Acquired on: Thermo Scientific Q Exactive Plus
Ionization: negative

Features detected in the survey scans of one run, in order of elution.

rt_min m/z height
4.35 216.9813 3.1e5
4.37 316.1878 1.4e5
4.37 346.1621 1.1e5
4.38 207.0333 9.8e4
4.39 278.1147 2.0e5
4.39 161.0820 7.8e5
4.39 112.9856 5.6e5
4.39 292.1516 1.4e5
4.39 459.3190 1.2e5
4.39 333.0832 1.0e5
4.39 297.1433 9.8e4
4.39 431.1783 9.1e4
4.40 430.1943 1.2e5
4.41 254.0672 2.8e5
4.41 117.0557 1.1e5
4.42 194.0460 6.6e5
4.42 231.9923 1.6e5
4.43 344.1828 2.1e5
4.43 270.0080 1.5e5
4.43 257.0419 1.0e5
4.43 302.1359 5.6e5
4.45 288.1567 2.0e5
4.45 123.0452 1.2e5
4.45 351.1522 1.1e5
4.45 315.0658 2.1e5
4.45 530.2470 1.5e5
4.45 389.1215 1.2e5
4.45 745.3376 1.1e5
4.45 832.2837 8.8e4
4.46 336.1202 2.2e5
4.47 290.0994 6.2e5
4.47 259.1300 2.0e5
4.47 189.0768 9.3e4
4.47 395.1205 8.7e4
4.48 89.0244 7.8e5
4.48 408.1412 1.6e5
4.50 221.0932 7.3e5
4.50 404.1046 1.1e5
4.50 116.0504 5.0e5
4.50 204.0302 4.1e5
4.50 432.1523 2.1e5
4.50 291.0181 1.3e5
4.51 116.9286 4.4e5
4.51 212.0025 4.2e5
4.51 175.0612 3.7e5
4.51 328.1879 2.8e5
4.51 154.0146 1.5e5
4.51 452.2514 1.4e5
4.51 552.0950 1.3e5
4.51 402.1992 1.3e5
4.51 445.1938 1.2e5
4.51 394.0104 1.2e5
4.51 508.2776 1.2e5
4.51 428.0989 1.2e5
4.51 507.0972 1.1e5
4.51 290.1359 1.0e5
4.51 710.1790 1.0e5
4.52 429.1542 7.1e5
4.52 431.2298 6.7e5
4.52 249.0882 6.4e5
4.52 271.0702 4.8e5
4.52 96.9601 4.4e5
4.52 665.1815 3.0e5
4.52 204.0803 2.8e5
4.52 349.0131 1.8e5
4.52 142.0661 1.5e5
4.52 868.3139 1.4e5
4.52 348.0051 1.3e5
4.52 673.1895 1.2e5
4.52 357.0208 1.1e5
4.52 445.1280 1.0e5
4.53 275.0233 3.2e5
4.53 99.0451 2.9e5
4.53 453.2117 1.4e5
4.53 324.1930 1.4e5
4.55 330.1671 8.4e5
4.55 341.1830 5.3e5
4.55 157.0506 3.4e5
4.55 93.0344 1.3e5
4.55 228.1377 1.2e5
4.55 143.0349 1.1e5
4.55 404.1777 1.0e5
4.56 558.2415 9.5e4
4.57 181.0507 8.1e5
4.57 261.0075 3.1e5
4.58 295.1276 2.0e5
4.58 455.2875 1.3e5
4.58 380.1462 9.7e4
4.58 258.0080 9.2e4
4.59 89.0244 7.8e5
4.59 156.0667 6.4e5
4.59 284.1616 5.9e5
4.59 399.1884 1.4e5
4.60 403.1833 2.5e5
4.60 320.1616 1.9e5
4.60 235.1087 1.0e5
4.60 360.1776 1.8e5
4.60 373.0705 8.7e4
4.61 261.1280 2.2e5
4.61 314.1723 1.5e5
